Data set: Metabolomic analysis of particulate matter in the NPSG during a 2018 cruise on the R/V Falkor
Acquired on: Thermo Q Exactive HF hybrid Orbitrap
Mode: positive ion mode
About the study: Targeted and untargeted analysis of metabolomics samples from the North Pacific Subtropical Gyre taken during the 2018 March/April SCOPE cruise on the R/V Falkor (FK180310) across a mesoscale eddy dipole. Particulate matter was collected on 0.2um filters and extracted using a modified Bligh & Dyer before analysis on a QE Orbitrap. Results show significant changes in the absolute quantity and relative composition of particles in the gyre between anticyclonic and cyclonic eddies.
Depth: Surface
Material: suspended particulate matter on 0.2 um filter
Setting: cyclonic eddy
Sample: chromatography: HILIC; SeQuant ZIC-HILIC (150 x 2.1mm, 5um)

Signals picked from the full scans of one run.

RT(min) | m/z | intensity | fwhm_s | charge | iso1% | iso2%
0.06 | 61.029 | 1.4e6 | 5 | - | - | -
0.09 | 99.056 | 3.1e6 | 3 | - | - | -
0.09 | 71.061 | 1.5e6 | 3 | - | - | -
0.09 | 74.061 | 1.5e6 | 3 | - | - | -
0.09 | 85.077 | 1.2e6 | 3 | - | - | -
0.09 | 81.045 | 1.1e6 | 5 | - | - | -
0.09 | 60.045 | 6.0e5 | 6 | - | - | -
0.09 | 95.061 | 4.2e5 | 4 | - | - | -
0.09 | 86.061 | 3.6e5 | 5 | - | - | -
0.09 | 231.116 | 3.5e5 | 5 | - | - | -
0.11 | 84.056 | 7.7e6 | 3 | - | - | -
0.13 | 64.017 | 3.2e6 | 39 | - | - | -
0.13 | 74.097 | 3.1e6 | 3 | - | - | -
0.13 | 73.077 | 1.9e6 | 4 | - | - | -
0.13 | 72.081 | 1.8e6 | 7 | - | - | -
0.13 | 139.123 | 1.6e6 | 3 | - | - | -
0.13 | 115.123 | 1.5e6 | 3 | - | - | -
0.13 | 111.092 | 1.5e6 | 4 | - | - | -
0.13 | 674.839 | 1.2e6 | 4 | - | - | -
0.13 | 685.831 | 9.5e5 | 4 | - | - | -
0.13 | 601.848 | 9.5e5 | 4 | - | - | -
0.13 | 643.839 | 9.4e5 | 4 | - | - | -
0.13 | 113.108 | 9.3e5 | 19 | - | - | -
0.13 | 758.822 | 8.7e5 | 4 | - | - | -
0.13 | 769.813 | 8.5e5 | 4 | - | - | -
0.13 | 727.822 | 7.3e5 | 5 | - | - | -
0.13 | 590.857 | 7.1e5 | 4 | - | - | -
0.13 | 559.857 | 6.6e5 | 4 | - | - | -
0.13 | 581.839 | 6.5e5 | 4 | - | - | -
0.13 | 811.804 | 6.2e5 | 4 | - | - | -
0.13 | 764.740 | 5.3e5 | 5 | - | - | -
0.13 | 842.805 | 5.1e5 | 4 | - | - | -
0.13 | 623.830 | 4.6e5 | 4 | - | - | -
0.13 | 665.822 | 4.2e5 | 4 | - | - | -
0.13 | 853.796 | 4.2e5 | 4 | - | - | -
0.13 | 528.857 | 3.7e5 | 4 | - | - | -
0.13 | 541.820 | 3.7e5 | 4 | - | - | -
0.13 | 75.056 | 3.3e5 | 47 | - | - | -
0.13 | 128.082 | 3.2e5 | 5 | - | - | -
0.15 | 128.954 | 2.2e8 | 33 | 1 | 1 | 1
0.15 | 234.918 | 5.1e7 | 14 | 1 | 2 | 1
0.15 | 274.910 | 3.8e7 | 10 | 1 | 2 | -
0.15 | 62.982 | 2.9e7 | 37 | - | - | -
0.15 | 168.946 | 2.8e7 | 25 | - | - | -
0.15 | 340.882 | 2.0e7 | 6 | 1 | 3 | 2
0.15 | 380.875 | 1.2e7 | 5 | - | - | -
0.15 | 318.900 | 9.3e6 | 10 | - | - | -
0.15 | 446.847 | 7.9e6 | 5 | - | - | -
0.15 | 296.918 | 7.2e6 | 11 | - | - | -
0.15 | 144.928 | 6.0e6 | 39 | - | - | -
0.15 | 402.883 | 5.8e6 | 6 | 1 | 5 | 3
0.15 | 424.865 | 4.7e6 | 5 | 1 | 5 | -
0.15 | 486.839 | 3.6e6 | 5 | - | - | -
0.15 | 526.884 | 3.6e6 | 9 | - | - | -
0.15 | 486.865 | 3.6e6 | 5 | - | - | -
0.15 | 552.811 | 3.5e6 | 5 | - | - | -
0.15 | 380.900 | 3.4e6 | 13 | - | - | -
0.15 | 464.883 | 3.4e6 | 7 | 1 | 5 | -
0.15 | 548.866 | 3.2e6 | 5 | - | - | -
0.15 | 632.848 | 2.9e6 | 5 | - | - | -
0.15 | 570.848 | 2.9e6 | 5 | - | - | -
0.15 | 250.892 | 2.8e6 | 16 | - | - | -
0.15 | 716.831 | 2.8e6 | 5 | - | - | -
0.15 | 208.939 | 2.6e6 | 23 | - | - | -
0.15 | 290.884 | 2.4e6 | 12 | - | - | -
0.15 | 654.830 | 2.3e6 | 5 | - | - | -
0.15 | 508.847 | 2.2e6 | 5 | - | - | -
0.15 | 212.936 | 1.9e6 | 20 | - | - | -
0.15 | 530.830 | 1.7e6 | 5 | - | - | -
0.15 | 800.813 | 1.6e6 | 5 | - | - | -
0.15 | 592.829 | 1.6e6 | 5 | - | - | -
0.15 | 252.928 | 1.5e6 | 11 | - | - | -
0.15 | 314.903 | 1.5e6 | 10 | - | - | -
0.15 | 610.866 | 1.4e6 | 5 | - | - | -
0.15 | 614.811 | 1.4e6 | 5 | - | - | -
0.15 | 356.856 | 1.4e6 | 7 | - | - | -
0.15 | 676.812 | 1.4e6 | 5 | - | - | -
0.15 | 636.794 | 1.3e6 | 5 | - | - | -
0.15 | 694.849 | 1.3e6 | 5 | - | - | -
0.15 | 358.919 | 1.2e6 | 17 | - | - | -
0.15 | 738.813 | 1.2e6 | 5 | - | - | -
0.15 | 592.803 | 1.2e6 | 5 | - | - | -
0.15 | 658.776 | 1.2e6 | 5 | - | - | -
0.15 | 88.076 | 1.1e6 | 73 | - | - | -
0.15 | 698.795 | 9.8e5 | 5 | - | - | -
0.15 | 822.795 | 8.1e5 | 5 | - | - | -
0.15 | 720.776 | 6.5e5 | 5 | - | - | -
0.15 | 334.875 | 6.0e5 | 7 | - | - | -
0.15 | 884.795 | 5.8e5 | 5 | - | - | -
0.15 | 358.893 | 5.6e5 | 3 | - | - | -
0.15 | 354.895 | 5.4e5 | 5 | - | - | -
0.15 | 696.822 | 5.3e5 | 5 | - | - | -
0.15 | 292.876 | 4.9e5 | 32 | - | - | -
0.15 | 760.794 | 4.7e5 | 5 | - | - | -
0.15 | 442.901 | 4.7e5 | 7 | - | - | -
0.15 | 782.776 | 4.6e5 | 5 | - | - | -
0.15 | 804.760 | 4.5e5 | 5 | - | - | -
0.15 | 621.857 | 4.5e5 | 5 | - | - | -
0.15 | 89.108 | 4.4e5 | 7 | - | - | -
0.15 | 146.926 | 4.3e5 | 33 | - | - | -
0.15 | 502.814 | 4.0e5 | 3 | - | - | -
0.15 | 253.105 | 4.0e5 | 59 | - | - | -
0.15 | 312.892 | 3.7e5 | 12 | - | - | -
0.15 | 542.858 | 3.6e5 | 3 | - | - | -
0.15 | 707.813 | 3.3e5 | 6 | - | - | -
0.15 | 480.857 | 3.3e5 | 5 | - | - | -
0.16 | 61.040 | 1.4e6 | 11 | - | - | -
0.20 | 80.050 | 9.5e5 | 13 | - | - | -
0.21 | 122.097 | 5.5e6 | 553 | - | - | -
0.23 | 296.046 | 2.6e6 | 69 | - | - | -
0.23 | 272.970 | 6.7e5 | 370 | - | - | -
0.30 | 269.035 | 3.5e5 | 69 | - | - | -
0.50 | 62.061 | 2.0e6 | 29 | - | - | -
0.58 | 123.100 | 5.0e5 | 319 | - | - | -
0.72 | 83.061 | 1.7e6 | 550 | - | - | -
1.64 | 192.138 | 3.5e5 | 6 | - | - | -
1.78 | 432.281 | 3.4e5 | 7 | 1 | 21 | -
1.80 | 388.254 | 6.1e5 | 7 | 1 | 19 | -
1.81 | 244.191 | 6.2e5 | 8 | 1 | 15 | -
1.83 | 344.228 | 8.9e5 | 7 | 1 | 16 | -
1.83 | 226.180 | 8.2e5 | 8 | 1 | 14 | -
1.88 | 283.175 | 4.5e5 | 6 | 1 | 13 | -
1.89 | 300.202 | 8.3e5 | 6 | 1 | 11 | -
1.96 | 100.076 | 1.1e6 | 480 | - | - | -
1.96 | 239.149 | 1.0e6 | 6 | 1 | 10 | -
1.96 | 397.912 | 4.8e5 | 6 | - | - | -
1.96 | 190.957 | 4.5e5 | 7 | - | - | -
1.96 | 188.958 | 4.5e5 | 7 | - | - | -
1.96 | 399.912 | 4.3e5 | 7 | - | - | -
1.96 | 256.175 | 3.7e5 | 6 | - | - | -
2.00 | 135.102 | 3.6e5 | 147 | - | - | -
2.00 | 155.107 | 3.3e5 | 497 | - | - | -
2.02 | 109.102 | 5.1e5 | 470 | - | - | -
2.03 | 195.123 | 1.4e6 | 5 | 1 | 9 | -
2.03 | 114.092 | 9.7e5 | 19 | - | - | -
2.03 | 183.102 | 6.4e5 | 453 | - | - | -
2.05 | 138.091 | 5.3e6 | 132 | 1 | 9 | -
2.05 | 95.086 | 7.3e5 | 489 | 1 | 9 | -
2.05 | 118.065 | 5.9e5 | 521 | 1 | 11 | -
2.06 | 239.139 | 4.5e5 | 18 | - | - | -
2.08 | 202.180 | 4.7e5 | 9 | - | - | -
2.08 | 124.076 | 3.7e5 | 159 | - | - | -
2.08 | 112.076 | 3.1e5 | 494 | - | - | -
2.09 | 152.071 | 1.7e6 | 14 | 1 | 8 | -
2.16 | 151.097 | 3.9e5 | 21 | - | - | -
2.39 | 260.113 | 5.3e5 | 21 | 1 | 11 | -
2.52 | 123.056 | 1.8e6 | 21 | 1 | 7 | -
2.93 | 125.096 | 3.1e5 | 491 | - | - | -
2.99 | 144.982 | 3.4e6 | 61 | 1 | 5 | 44
2.99 | 353.936 | 8.9e5 | 61 | - | - | -
2.99 | 355.934 | 4.2e5 | 56 | - | - | -
2.99 | 233.915 | 4.0e5 | 18 | - | - | -
2.99 | 235.913 | 3.7e5 | 17 | - | - | -
3.12 | 121.040 | 8.0e5 | 20 | 1 | 6 | -
3.12 | 139.050 | 5.5e5 | 19 | - | - | -
3.19 | 171.084 | 1.9e6 | 16 | - | - | -
3.19 | 153.074 | 1.3e6 | 17 | 1 | 8 | -
3.24 | 150.113 | 4.5e5 | 21 | - | - | -
3.29 | 124.039 | 1.2e6 | 19 | 1 | 7 | -
3.55 | 268.104 | 1.4e6 | 18 | 1 | 11 | -
3.59 | 130.086 | 5.4e5 | 28 | - | - | -
3.83 | 138.056 | 2.8e7 | 16 | 1 | 6 | -
3.83 | 136.062 | 6.0e6 | 16 | 1 | 5 | -
3.83 | 137.059 | 5.0e5 | 17 | - | - | -
3.83 | 388.036 | 3.8e5 | 15 | - | - | -
3.83 | 139.053 | 3.6e5 | 16 | - | - | -
3.83 | 181.122 | 3.2e5 | 497 | - | - | -
3.84 | 153.091 | 3.9e5 | 501 | - | - | -
4.28 | 138.055 | 3.1e7 | 16 | 1 | 7 | -
4.34 | 99.045 | 4.2e5 | 493 | - | - | -
4.34 | 166.086 | 3.5e5 | 25 | - | - | -
4.36 | 318.191 | 3.5e5 | 486 | - | - | -
4.36 | 171.102 | 3.5e5 | 495 | - | - | -
4.39 | 113.060 | 3.7e5 | 477 | - | - | -
4.39 | 179.107 | 3.3e5 | 497 | - | - | -
4.41 | 154.053 | 8.6e5 | 14 | - | - | -
4.44 | 111.081 | 1.0e6 | 497 | - | - | -
4.50 | 174.022 | 5.6e5 | 14 | - | - | -
4.56 | 139.075 | 5.5e5 | 504 | - | - | -
4.59 | 141.091 | 3.5e5 | 484 | - | - | -
4.60 | 123.081 | 2.5e6 | 495 | - | - | -
4.60 | 115.076 | 5.7e5 | 479 | - | - | -
4.79 | 112.051 | 9.7e5 | 18 | - | - | -
4.79 | 137.046 | 6.9e5 | 18 | - | - | -
5.00 | 144.102 | 4.9e6 | 19 | 1 | 8 | -
5.02 | 133.105 | 3.9e5 | 19 | - | - | -
5.05 | 206.139 | 3.5e5 | 24 | - | - | -
5.11 | 132.102 | 5.8e6 | 20 | - | - | -
5.20 | 76.076 | 5.6e7 | 19 | 1 | 4 | -
5.20 | 151.144 | 3.4e6 | 14 | 1 | 6 | -
5.20 | 130.159 | 4.7e5 | 23 | 1 | 11 | -
5.22 | 401.125 | 2.0e6 | 14 | 1 | 8 | -
5.22 | 162.113 | 7.0e5 | 22 | - | - | -
5.22 | 157.097 | 6.0e5 | 20 | 1 | 9 | -
5.22 | 326.056 | 3.5e5 | 22 | - | - | -
5.34 | 152.071 | 1.3e6 | 306 | - | - | -
5.40 | 117.049 | 6.3e6 | 15 | 1 | 2 | 2
5.40 | 112.051 | 1.5e6 | 15 | - | - | -
5.40 | 97.065 | 1.3e6 | 337 | 1 | 8 | -
5.41 | 139.030 | 4.9e5 | 16 | - | - | -
5.49 | 90.092 | 1.2e6 | 14 | 1 | 5 | -
5.50 | 181.012 | 3.1e7 | 19 | 1 | 3 | -
5.50 | 179.005 | 1.0e6 | 18 | - | - | -
5.50 | 180.008 | 5.9e5 | 18 | - | - | -
5.57 | 92.037 | 1.2e6 | 489 | - | - | -
5.62 | 204.123 | 4.3e5 | 38 | - | - | -
5.62 | 248.149 | 3.2e5 | 491 | - | - | -
5.67 | 133.099 | 3.1e5 | 23 | - | - | -
5.74 | 118.086 | 1.6e8 | 20 | 1 | 6 | -
5.74 | 124.100 | 1.8e7 | 20 | - | - | -
5.74 | 338.342 | 1.1e6 | 495 | - | - | -
5.74 | 141.066 | 7.6e5 | 18 | - | - | -
5.74 | 119.084 | 6.5e5 | 19 | - | - | -
5.74 | 121.101 | 5.2e5 | 488 | - | - | -
5.74 | 334.186 | 4.5e5 | 361 | 1 | 17 | -
5.74 | 336.202 | 4.5e5 | 302 | - | - | -
5.74 | 211.133 | 4.2e5 | 475 | - | - | -
5.74 | 290.160 | 3.6e5 | 354 | - | - | -
5.76 | 123.097 | 5.0e5 | 18 | - | - | -
5.76 | 282.279 | 4.1e5 | 491 | - | - | -
5.76 | 140.068 | 3.7e5 | 19 | - | - | -
5.76 | 278.160 | 3.5e5 | 349 | - | - | -
5.82 | 227.128 | 5.0e5 | 470 | - | - | -
5.96 | 153.077 | 8.6e5 | 24 | 1 | 6 | -
6.08 | 97.065 | 1.2e6 | 161 | - | - | -
6.08 | 137.096 | 4.8e5 | 492 | - | - | -
6.10 | 169.086 | 1.1e6 | 455 | - | - | -
6.21 | 160.097 | 1.2e6 | 19 | 1 | 8 | -
6.22 | 347.145 | 9.1e5 | 19 | - | - | -
6.24 | 109.065 | 5.6e5 | 468 | - | - | -
6.27 | 138.055 | 1.3e7 | 19 | 1 | 8 | -
6.56 | 175.108 | 4.9e5 | 26 | - | - | -
6.56 | 185.092 | 3.9e5 | 17 | - | - | -
6.57 | 209.084 | 6.2e5 | 19 | - | - | -
6.60 | 170.118 | 6.5e5 | 24 | 1 | 9 | -
6.65 | 139.050 | 4.9e5 | 34 | - | - | -
6.70 | 325.088 | 3.6e5 | 14 | - | - | -
6.71 | 152.057 | 1.4e7 | 17 | 1 | 6 | 1
6.71 | 174.039 | 5.8e6 | 19 | 1 | 5 | -
6.73 | 162.113 | 8.3e6 | 17 | 1 | 7 | -
6.73 | 155.054 | 4.3e6 | 17 | - | - | -
6.73 | 177.036 | 1.9e6 | 19 | 1 | 5 | -
6.73 | 190.013 | 7.5e5 | 21 | - | - | -
6.73 | 168.066 | 5.8e5 | 177 | - | - | -
6.73 | 153.054 | 3.4e5 | 28 | - | - | -
6.77 | 146.118 | 4.7e5 | 17 | - | - | -
6.79 | 148.097 | 4.3e6 | 18 | 1 | 7 | -
6.79 | 236.149 | 1.2e6 | 18 | 1 | 9 | -
6.87 | 180.102 | 1.2e6 | 18 | - | - | -
6.87 | 173.092 | 3.1e5 | 17 | - | - | -
6.93 | 121.032 | 2.1e7 | 16 | 1 | 4 | 5
6.93 | 165.058 | 3.8e6 | 17 | 1 | 6 | 4
6.93 | 147.048 | 2.1e6 | 17 | 1 | 6 | 5
6.97 | 160.097 | 5.3e6 | 18 | 1 | 8 | -
6.97 | 143.082 | 1.1e6 | 18 | - | - | -
7.03 | 62.061 | 3.8e6 | 442 | - | - | -
7.05 | 126.137 | 6.9e5 | 17 | - | - | -
7.06 | 312.041 | 8.4e5 | 324 | - | - | -
7.08 | 104.071 | 9.8e5 | 145 | - | - | -
7.08 | 171.113 | 7.9e5 | 470 | - | - | -
7.09 | 122.081 | 1.9e6 | 15 | 1 | 4 | -
7.16 | 160.133 | 9.0e5 | 18 | 1 | 10 | -
7.28 | 128.954 | 1.7e7 | 4 | - | - | -
7.28 | 118.087 | 1.0e7 | 4 | 1 | 5 | -
7.28 | 87.092 | 3.2e6 | 4 | - | - | -
7.28 | 138.055 | 1.5e6 | 4 | - | - | -
7.28 | 73.077 | 7.7e5 | 9 | - | - | -
7.28 | 85.077 | 4.6e5 | 5 | - | - | -
7.28 | 89.072 | 4.4e5 | 4 | - | - | -
7.28 | 111.092 | 4.4e5 | 4 | - | - | -
7.28 | 113.108 | 4.3e5 | 4 | - | - | -
7.28 | 98.072 | 3.6e5 | 4 | - | - | -
7.28 | 97.077 | 3.3e5 | 4 | - | - | -
7.31 | 155.082 | 5.4e6 | 16 | 1 | 8 | -
7.44 | 116.071 | 2.7e6 | 17 | 1 | 6 | -
7.45 | 207.069 | 3.9e5 | 17 | - | - | -
7.47 | 176.128 | 4.0e5 | 18 | - | - | -
7.47 | 181.127 | 3.6e5 | 23 | - | - | -
7.48 | 123.115 | 3.6e6 | 16 | 1 | 6 | -
7.48 | 122.108 | 8.7e5 | 17 | - | - | -
7.48 | 126.895 | 7.6e5 | 54 | - | - | -
7.50 | 77.110 | 3.5e5 | 17 | - | - | -
7.56 | 143.082 | 1.1e6 | 33 | - | - | -
7.58 | 124.898 | 7.7e5 | 54 | - | - | -
7.59 | 246.097 | 3.9e5 | 18 | - | - | -
7.67 | 144.102 | 2.3e6 | 17 | - | - | -
7.67 | 164.067 | 1.2e6 | 122 | 1 | 12 | -
7.73 | 139.018 | 3.9e5 | 107 | - | - | -
7.73 | 124.041 | 3.4e5 | 124 | - | - | -
7.84 | 123.041 | 2.8e6 | 123 | - | - | -
7.84 | 94.046 | 5.5e5 | 140 | - | - | -
7.84 | 97.992 | 3.1e5 | 115 | - | - | -
7.85 | 141.051 | 4.7e5 | 93 | - | - | -
7.85 | 125.038 | 4.3e5 | 114 | - | - | -
7.92 | 166.086 | 5.8e5 | 17 | 1 | 11 | -
7.93 | 132.102 | 2.2e7 | 17 | 1 | 7 | -
7.93 | 250.988 | 9.9e6 | 389 | 1 | 2 | -
7.93 | 265.004 | 7.4e5 | 397 | - | - | -
7.93 | 268.014 | 7.3e5 | 362 | - | - | -
7.95 | 160.097 | 7.9e5 | 26 | - | - | -
8.19 | 136.047 | 1.0e6 | 17 | - | - | -
8.22 | 135.047 | 1.4e8 | 18 | 1 | 6 | 5
8.22 | 63.027 | 6.6e5 | 17 | - | - | -
8.24 | 162.113 | 3.4e6 | 25 | 1 | 8 | -
8.25 | 179.074 | 3.3e6 | 21 | - | - | -
8.27 | 131.070 | 3.9e5 | 10 | - | - | -
8.28 | 193.089 | 1.0e6 | 10 | 1 | 11 | -
8.31 | 146.118 | 3.5e6 | 22 | - | - | -
8.31 | 129.066 | 2.6e6 | 16 | 1 | 6 | -
8.31 | 757.017 | 3.1e5 | 44 | - | - | -
8.38 | 137.052 | 3.1e5 | 12 | - | - | -
8.44 | 92.037 | 8.3e5 | 273 | - | - | -
8.53 | 87.092 | 5.8e5 | 4 | - | - | -
8.64 | 236.149 | 2.5e6 | 15 | 1 | 10 | -
8.64 | 246.097 | 5.3e5 | 18 | - | - | -
8.67 | 80.948 | 2.1e6 | 4 | - | - | -
8.67 | 87.092 | 1.6e6 | 4 | - | - | -
8.67 | 82.946 | 5.9e5 | 4 | - | - | -
8.73 | 212.095 | 3.6e6 | 73 | - | - | -
8.82 | 259.129 | 7.5e5 | 10 | 1 | 13 | -
8.82 | 149.063 | 5.3e5 | 12 | - | - | -
8.93 | 165.133 | 3.8e5 | 19 | - | - | -
8.95 | 148.106 | 1.7e6 | 19 | 1 | 12 | -
8.99 | 176.128 | 1.0e6 | 14 | 1 | 9 | -
9.07 | 74.097 | 1.2e7 | 7 | 1 | 5 | -
9.16 | 195.069 | 3.4e5 | 13 | - | - | -
9.18 | 181.038 | 4.4e5 | 56 | - | - | -
9.21 | 252.144 | 5.6e6 | 10 | 1 | 10 | 1
9.24 | 104.107 | 2.1e7 | 5 | 1 | 5 | -
9.24 | 177.044 | 1.5e6 | 57 | - | - | -
9.24 | 269.125 | 4.0e5 | 7 | - | - | -
9.24 | 186.160 | 3.8e5 | 7 | - | - | -
9.25 | 713.067 | 1.2e7 | 53 | 1 | 15 | 79
9.25 | 711.070 | 1.0e7 | 53 | 1 | 17 | -
9.25 | 717.061 | 5.5e6 | 53 | 1 | 8 | 41
9.25 | 709.073 | 5.0e6 | 54 | 1 | 14 | -
9.25 | 338.050 | 3.5e6 | 57 | - | - | -
9.25 | 340.047 | 2.7e6 | 57 | - | - | -
9.25 | 444.057 | 1.9e6 | 48 | 1 | 18 | 109
9.25 | 336.053 | 1.7e6 | 60 | - | - | -
9.25 | 179.041 | 1.4e6 | 56 | - | - | -
9.25 | 553.059 | 1.4e6 | 43 | - | - | -
9.25 | 448.051 | 1.4e6 | 48 | - | - | -
9.25 | 552.060 | 1.3e6 | 38 | - | - | -
9.25 | 554.057 | 1.3e6 | 38 | 1 | 54 | -
9.25 | 499.057 | 1.3e6 | 43 | - | - | -
9.25 | 707.076 | 1.2e6 | 54 | 1 | 9 | -
9.25 | 342.044 | 1.1e6 | 60 | - | - | -
9.25 | 497.060 | 1.0e6 | 43 | - | - | -
9.25 | 501.054 | 1.0e6 | 43 | 1 | 5 | 45
9.25 | 391.053 | 9.5e5 | 54 | - | - | -
9.25 | 285.047 | 9.0e5 | 53 | - | - | -
9.25 | 393.050 | 8.9e5 | 54 | - | - | -
9.25 | 721.055 | 7.1e5 | 54 | - | - | -
9.25 | 442.060 | 6.9e5 | 49 | - | - | -
9.25 | 287.044 | 6.3e5 | 53 | - | - | -
9.25 | 283.050 | 6.0e5 | 52 | - | - | -
9.25 | 607.060 | 5.0e5 | 38 | 1 | 49 | 48
9.25 | 450.048 | 4.9e5 | 50 | - | - | -
9.25 | 605.063 | 4.8e5 | 38 | - | - | -
9.25 | 389.056 | 3.9e5 | 53 | - | - | -
9.25 | 873.075 | 3.9e5 | 27 | - | - | -
9.25 | 658.067 | 3.7e5 | 43 | - | - | -
9.25 | 495.063 | 3.6e5 | 43 | - | - | -
9.25 | 418.553 | 3.4e5 | 36 | - | - | -
9.25 | 419.552 | 3.3e5 | 40 | - | - | -
9.25 | 872.076 | 3.2e5 | 30 | - | - | -
9.27 | 716.062 | 1.1e6 | 43 | - | - | -
9.27 | 551.062 | 1.0e6 | 41 | - | - | -
9.27 | 395.048 | 4.7e5 | 54 | - | - | -
9.27 | 101.108 | 4.4e5 | 6 | - | - | -
9.27 | 874.074 | 3.9e5 | 20 | 1 | 86 | 60
9.27 | 339.048 | 3.8e5 | 48 | - | - | -
9.29 | 135.048 | 1.8e6 | 4 | - | - | -
9.29 | 118.087 | 1.6e6 | 4 | - | - | -
9.29 | 87.092 | 1.5e6 | 4 | - | - | -
9.29 | 121.068 | 1.2e6 | 4 | - | - | -
9.29 | 718.022 | 6.0e5 | 4 | - | - | -
9.29 | 80.948 | 5.9e5 | 4 | - | - | -
9.29 | 720.019 | 5.5e5 | 4 | - | - | -
9.29 | 716.025 | 5.0e5 | 4 | - | - | -
9.29 | 127.087 | 4.8e5 | 5 | - | - | -
9.29 | 73.077 | 4.1e5 | 4 | - | - | -
9.29 | 132.102 | 4.0e5 | 4 | - | - | -
9.29 | 660.064 | 3.9e5 | 48 | 1 | 10 | 69
9.29 | 111.092 | 3.5e5 | 4 | - | - | -
9.29 | 343.006 | 3.4e5 | 4 | - | - | -
9.29 | 85.077 | 3.4e5 | 5 | - | - | -
9.30 | 115.087 | 1.0e6 | 5 | - | - | -
9.30 | 103.087 | 8.7e5 | 5 | - | - | -
9.30 | 130.098 | 3.5e5 | 6 | - | - | -
9.32 | 137.063 | 1.6e6 | 5 | 1 | 5 | 6
9.32 | 550.063 | 6.3e5 | 41 | - | - | -
9.32 | 556.054 | 4.3e5 | 43 | - | - | -
9.32 | 447.052 | 3.4e5 | 38 | - | - | -
9.32 | 606.062 | 3.2e5 | 38 | - | - | -
9.33 | 94.046 | 1.3e6 | 104 | - | - | -
9.37 | 60.064 | 1.1e6 | 6 | 1 | 3 | -
9.37 | 60.058 | 3.5e5 | 5 | 1 | 9 | -
9.38 | 194.010 | 1.1e6 | 54 | - | - | -
